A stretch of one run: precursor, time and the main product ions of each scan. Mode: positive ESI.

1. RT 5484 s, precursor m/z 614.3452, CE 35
m/z	相対強度
595.3776	100
596.2050	95
597.0636	83
567.8189	40
553.2389	28
349.0862	26
605.4551	26
568.6956	24
442.8630	23
547.2143	22
586.2944	21
499.3929	19
573.0032	18
282.2366	18
551.1511	17
537.6765	16
565.3253	15
525.5981	15
587.0315	15
463.4887	15
577.0173	15
237.0919	14
255.2189	14
425.3190	13
277.0146	13
510.2664	13
559.8582	12
357.2847	12
526.4442	12
608.8971	12
509.1616	11
517.2307	11
385.3843	11
321.1612	11
456.4293	10
403.1480	10

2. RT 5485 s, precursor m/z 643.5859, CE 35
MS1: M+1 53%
m/z	相対強度
624.9689	100
625.7100	52
389.4030	39
597.1490	37
626.5255	28
607.4032	22
373.1507	20
614.5545	18
391.4005	18
390.2729	16
541.6017	14
410.7006	12
601.6068	11
526.1248	11
633.7195	11
576.6006	9
425.0334	8
287.3365	8
584.7473	8
570.5307	7
585.9556	7
599.7018	7
516.8676	7
538.1779	7
524.5108	7
249.1868	7
567.7681	7
253.0732	7
634.5555	7
409.3080	6
376.0779	6
505.2050	6
568.8275	6
211.0022	6
597.8793	6
513.4661	6

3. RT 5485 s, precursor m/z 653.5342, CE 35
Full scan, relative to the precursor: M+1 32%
m/z	相対強度
636.7028	100
637.6126	78
636.0886	9
406.9419	9
389.3461	8
265.1440	5
638.5098	4
623.5652	4
521.2935	4
555.4766	3
387.0487	3
613.7401	3
610.8091	3
595.6469	3
597.9479	2
386.2339	2
619.4207	2
607.8575	2
269.1869	2
443.3494	2
600.6707	2
485.3854	2
426.6603	2
248.2672	2
601.5784	2
472.5439	2
388.1088	2
401.2546	2
383.2573	2
477.1772	2
399.3607	2
402.4385	2
639.1248	2
445.5286	2
249.2866	1
463.5677	1

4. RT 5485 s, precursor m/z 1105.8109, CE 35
m/z	相対強度
972.0796	100
621.5300	95
796.9338	88
563.3065	85
747.6875	75
622.6582	70
932.8857	62
1030.9547	59
1087.8751	56
566.1013	56
820.8912	54
795.9241	53
885.3811	49
1088.9084	48
1063.9684	46
809.7109	45
930.8287	45
1047.7013	43
874.1571	41
1031.8711	40
447.4308	40
697.3077	40
853.5856	39
505.5004	38
973.3306	35
701.8767	34
507.4201	33
733.8323	32
1095.7091	28
959.2936	27
448.3689	27
1087.1802	24
589.5278	23
639.8766	22
918.0879	21
1072.5532	20

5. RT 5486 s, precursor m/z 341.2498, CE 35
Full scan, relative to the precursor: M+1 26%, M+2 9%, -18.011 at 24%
m/z	相対強度
323.2648	100
247.2664	6
135.1404	5
173.0779	5
305.2618	5
187.1330	3
143.1154	3
121.0336	3
159.1006	3
169.1558	3
295.2323	2
183.0089	2
325.1066	2
229.1547	1
323.9662	1
157.1377	1
107.0540	1
197.0814	1
211.2105	1
223.2758	1
109.1025	1
201.2072	1

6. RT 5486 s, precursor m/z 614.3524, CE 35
m/z	相対強度
595.7907	100
596.4934	91
567.5499	81
282.3449	52
597.4651	43
307.2950	36
570.5470	34
375.4393	28
526.5223	25
568.5423	23
593.9321	22
552.4341	21
520.6057	15
575.7116	15
581.5969	14
459.2691	13
308.1841	13
225.1680	13
577.4975	13
411.5040	13
583.3336	13
253.3027	12
242.9534	12
509.5290	12
483.7902	12
354.6970	12
416.5029	11
527.6014	11
576.7308	10
573.1772	10
553.1757	10
578.5539	10
529.5611	10
537.0430	9
199.2170	9
525.2860	9

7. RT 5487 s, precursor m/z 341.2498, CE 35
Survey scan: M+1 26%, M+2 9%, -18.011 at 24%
m/z	相対強度
325.3126	100
307.3362	8
301.2610	7
315.3742	7
123.1403	5
249.2808	5
175.0145	3
109.1066	3
150.9400	2
306.3145	2
121.0637	2
189.1381	2
273.2430	2
187.0867	2
269.1584	2
137.1341	2
301.9867	2
296.3056	2
161.0868	2
111.0162	1
174.0666	1
327.0678	1
300.2850	1
265.2458	1
326.3515	1
173.0551	1
160.0504	1
158.0110	1
193.1317	1

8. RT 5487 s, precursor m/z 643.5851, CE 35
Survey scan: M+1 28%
m/z	相対強度
625.6776	100
624.7660	64
389.3287	24
626.7964	23
612.4548	21
409.9976	18
407.9359	17
312.2458	16
331.2598	15
611.4416	14
447.4228	13
433.0352	13
566.9467	12
557.2756	11
372.0455	11
596.5836	11
509.9036	11
607.1161	11
401.7427	11
551.5229	11
585.4553	11
555.5909	10
608.4453	9
490.5359	9
579.1475	9
581.4850	8
301.3223	8
576.8173	8
441.3603	7
287.2159	7
377.2193	7
634.2489	7
591.2278	7
398.0845	6
554.3449	6
314.7839	6

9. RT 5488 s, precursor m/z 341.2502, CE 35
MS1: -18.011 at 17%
m/z	相対強度
323.2896	100
247.2507	6
173.1224	5
142.9963	4
135.1433	4
121.0718	4
187.1170	4
305.2386	4
313.3689	3
169.1078	3
295.2188	3
159.0754	3
245.1708	2
109.0520	2
107.0735	2
299.2908	2
223.2384	2
157.1896	2
183.0373	2
325.2043	1
163.1049	1
312.3871	1
205.1567	1
149.0798	1
130.9752	1
229.1391	1
259.1439	1
287.3165	1
133.0168	1

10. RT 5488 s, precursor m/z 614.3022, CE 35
m/z	相対強度
595.8510	100
567.4855	69
596.6566	58
568.4962	51
578.2493	39
597.5486	38
582.5118	29
595.0065	27
577.2236	24
581.5716	23
554.5158	23
510.2677	23
585.9577	22
555.2871	20
605.2429	18
415.4071	18
295.2986	17
467.3917	15
556.6394	14
331.2715	14
307.3674	14
337.3699	13
569.5986	13
454.1422	13
540.0235	13
356.1010	12
513.5195	12
552.4229	12
561.8834	12
493.3392	11
321.2128	11
591.4885	11
408.3616	10
523.5568	10
340.6659	10
389.7014	10

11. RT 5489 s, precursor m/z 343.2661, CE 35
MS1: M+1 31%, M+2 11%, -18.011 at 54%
m/z	相対強度
325.2602	100
324.3303	43
307.3229	6
123.0379	3
249.2939	3
109.0802	3
301.2984	3
175.1299	2
248.2323	2
173.0960	2
189.0664	2
137.0991	2
296.3195	2
306.2856	1
170.9431	1
169.0502	1
111.0601	1
185.1440	1
246.2992	1
121.0582	1
283.2099	1
203.1715	1
161.0734	1

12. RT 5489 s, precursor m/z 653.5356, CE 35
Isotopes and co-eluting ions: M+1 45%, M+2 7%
m/z	相対強度
636.7055	100
637.6172	75
635.9916	11
406.7125	8
390.4313	7
638.2427	7
388.9648	6
619.8013	6
389.8030	6
391.4229	5
626.8221	4
265.3232	4
407.7389	3
401.3962	3
405.2698	3
440.3696	2
601.8218	2
323.1396	2
384.3851	2
583.5460	2
369.3969	2
611.6284	2
646.9045	2
595.3404	2
444.1660	2
463.3469	2
618.6279	2
593.5587	2
253.1595	2
409.0529	2
563.4080	1
383.2794	1
223.1270	1
353.3030	1
614.2023	1
424.7601	1

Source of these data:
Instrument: LTQ-FT (Thermo Fisher Scientific)
Sample: blank or medium control
Data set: LC-MS analysis of parsley
Accession: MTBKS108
